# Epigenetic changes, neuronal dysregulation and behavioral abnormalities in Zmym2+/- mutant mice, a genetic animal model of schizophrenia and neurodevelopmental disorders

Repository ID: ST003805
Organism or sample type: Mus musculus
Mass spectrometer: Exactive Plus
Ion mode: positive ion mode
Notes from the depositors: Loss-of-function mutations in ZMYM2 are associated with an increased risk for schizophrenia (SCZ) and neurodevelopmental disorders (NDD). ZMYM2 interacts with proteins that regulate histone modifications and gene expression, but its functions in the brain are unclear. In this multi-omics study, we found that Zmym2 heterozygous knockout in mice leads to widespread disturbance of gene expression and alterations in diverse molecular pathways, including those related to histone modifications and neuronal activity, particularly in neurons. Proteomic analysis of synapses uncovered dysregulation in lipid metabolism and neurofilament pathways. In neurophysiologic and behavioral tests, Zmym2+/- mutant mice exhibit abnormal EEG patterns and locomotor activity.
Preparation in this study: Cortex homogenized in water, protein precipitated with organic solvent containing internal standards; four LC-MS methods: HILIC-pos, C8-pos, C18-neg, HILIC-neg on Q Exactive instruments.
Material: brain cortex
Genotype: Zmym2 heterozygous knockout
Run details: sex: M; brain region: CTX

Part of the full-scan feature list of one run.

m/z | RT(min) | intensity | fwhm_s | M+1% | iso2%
466.411 | 5.76 | 1.7e5 | 4 | 34 | -
552.370 | 5.76 | 1.2e5 | 5 | 35 | -
242.212 | 5.76 | 1.1e5 | 4 | - | -
353.245 | 5.76 | 9.9e4 | 3 | - | -
244.191 | 5.76 | 1.3e5 | 4 | - | -
317.305 | 5.76 | 2.8e5 | 3 | 20 | -
409.313 | 5.76 | 1.5e5 | 4 | - | -
491.293 | 5.76 | 7.7e4 | 3 | - | -
348.290 | 5.77 | 2.1e5 | 3 | 26 | -
315.337 | 5.78 | 1.6e5 | 3 | 26 | -
338.342 | 5.78 | 1.4e5 | 5 | 28 | -
384.347 | 5.78 | 1.1e5 | 5 | - | -
306.277 | 5.79 | 7.1e5 | 3 | 21 | -
519.360 | 5.79 | 2.0e5 | 3 | 37 | -
406.329 | 5.79 | 1.3e5 | 4 | 27 | -
447.345 | 5.79 | 9.7e4 | 12 | - | -
252.046 | 5.79 | 2.4e5 | 27 | - | -
334.311 | 5.79 | 1.3e5 | 8 | 25 | -
413.266 | 5.79 | 1.3e5 | 27 | - | -
356.292 | 5.79 | 7.8e4 | 5 | - | -
497.377 | 5.79 | 7.3e4 | 3 | - | -
492.324 | 5.80 | 1.5e5 | 3 | 37 | -
475.298 | 5.80 | 1.2e5 | 3 | 39 | -
297.083 | 5.80 | 2.3e5 | 3 | - | -
404.159 | 5.80 | 1.2e5 | 3 | 30 | -
315.289 | 5.82 | 1.9e5 | 8 | - | -
455.335 | 5.82 | 1.1e5 | 4 | 32 | -
550.354 | 5.82 | 1.4e5 | 8 | 39 | -
407.314 | 5.82 | 7.7e4 | 10 | - | -
456.405 | 5.83 | 1.7e5 | 12 | - | -
402.358 | 5.83 | 1.6e5 | 10 | - | -
240.268 | 5.83 | 8.1e4 | 5 | - | -
385.331 | 5.84 | 1.6e5 | 5 | 20 | -
399.347 | 5.84 | 1.2e5 | 5 | - | -
739.607 | 5.85 | 4.5e5 | 3 | 47 | 14
390.358 | 5.85 | 3.3e5 | 3 | - | -
712.578 | 5.85 | 8.2e4 | 4 | 24 | -
456.441 | 5.85 | 8.5e4 | 3 | - | -
388.342 | 5.86 | 2.4e5 | 5 | 32 | -
393.298 | 5.86 | 1.8e5 | 4 | - | -
